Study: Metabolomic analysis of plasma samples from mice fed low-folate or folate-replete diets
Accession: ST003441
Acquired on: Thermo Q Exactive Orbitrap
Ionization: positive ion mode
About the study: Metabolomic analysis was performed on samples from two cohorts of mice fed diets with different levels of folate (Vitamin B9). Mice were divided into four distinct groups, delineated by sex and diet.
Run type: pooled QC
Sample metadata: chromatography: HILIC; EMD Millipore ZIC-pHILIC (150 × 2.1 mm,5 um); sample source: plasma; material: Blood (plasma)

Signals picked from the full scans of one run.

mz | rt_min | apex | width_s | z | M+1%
1097.219 | 27.63 | 1.1e5 | 3 | - | -
1082.964 | 27.63 | 6.2e4 | 2 | - | -
1013.022 | 27.63 | 5.9e4 | 3 | - | -
1095.528 | 27.63 | 5.8e4 | 1 | - | -
1082.548 | 27.63 | 5.4e4 | 2 | - | -
1075.205 | 27.63 | 5.4e4 | 3 | - | -
1089.533 | 27.63 | 1.0e5 | 2 | 2 | 106
1091.912 | 27.63 | 1.0e5 | 6 | - | -
1092.155 | 27.63 | 8.4e4 | 3 | - | -
1071.369 | 27.63 | 7.9e4 | 3 | - | -
1083.281 | 27.63 | 6.4e4 | 2 | - | -
1092.029 | 27.64 | 1.2e5 | 1 | - | -
1046.641 | 27.64 | 8.8e4 | 2 | - | -
1081.645 | 27.64 | 7.9e4 | 2 | - | -
1089.156 | 27.64 | 7.1e4 | 3 | 2 | 170
1083.798 | 27.64 | 6.9e4 | 1 | - | -
1066.834 | 27.64 | 5.8e4 | 5 | - | -
1039.216 | 27.65 | 7.5e4 | 3 | - | -
1019.643 | 27.65 | 6.9e4 | 3 | - | -
1092.530 | 27.65 | 6.3e4 | 9 | - | -
1081.013 | 27.65 | 5.8e4 | 2 | - | -
1091.407 | 27.65 | 8.2e4 | 4 | - | -
1051.333 | 27.65 | 6.9e4 | 1 | - | -
1080.086 | 27.65 | 6.3e4 | 2 | - | -
1027.562 | 27.66 | 1.1e5 | 2 | - | -
1008.494 | 27.66 | 7.2e4 | 2 | - | -
1057.184 | 27.66 | 7.0e4 | 2 | - | -
1079.341 | 27.66 | 6.7e4 | 3 | - | -
1075.349 | 27.66 | 6.2e4 | 1 | - | -
1028.424 | 27.66 | 6.3e4 | 3 | - | -
1069.000 | 27.67 | 7.1e4 | 2 | - | -
1066.603 | 27.67 | 6.0e4 | 3 | - | -
1035.047 | 27.68 | 5.4e4 | 3 | - | -
1082.646 | 27.68 | 7.6e4 | 2 | - | -
1088.764 | 27.69 | 6.2e4 | 3 | - | -
1060.918 | 27.69 | 7.7e4 | 2 | - | -
1080.427 | 27.69 | 5.7e4 | 3 | - | -
1042.077 | 27.69 | 5.8e4 | 2 | - | -
1042.014 | 27.70 | 6.9e4 | 4 | - | -
1075.975 | 27.70 | 5.5e4 | 2 | - | -
1061.192 | 27.71 | 6.6e4 | 2 | - | -
1094.030 | 27.71 | 6.6e4 | 3 | - | -
1025.454 | 27.72 | 5.6e4 | 2 | - | -
1042.148 | 27.72 | 7.7e4 | 1 | - | -
1070.814 | 27.74 | 5.9e4 | 2 | - | -
1022.428 | 27.75 | 5.5e4 | 2 | - | -
1033.782 | 27.79 | 5.4e4 | 1 | - | -
1089.658 | 27.82 | 5.8e4 | 1 | - | -
1089.407 | 27.87 | 8.6e4 | 1 | - | -
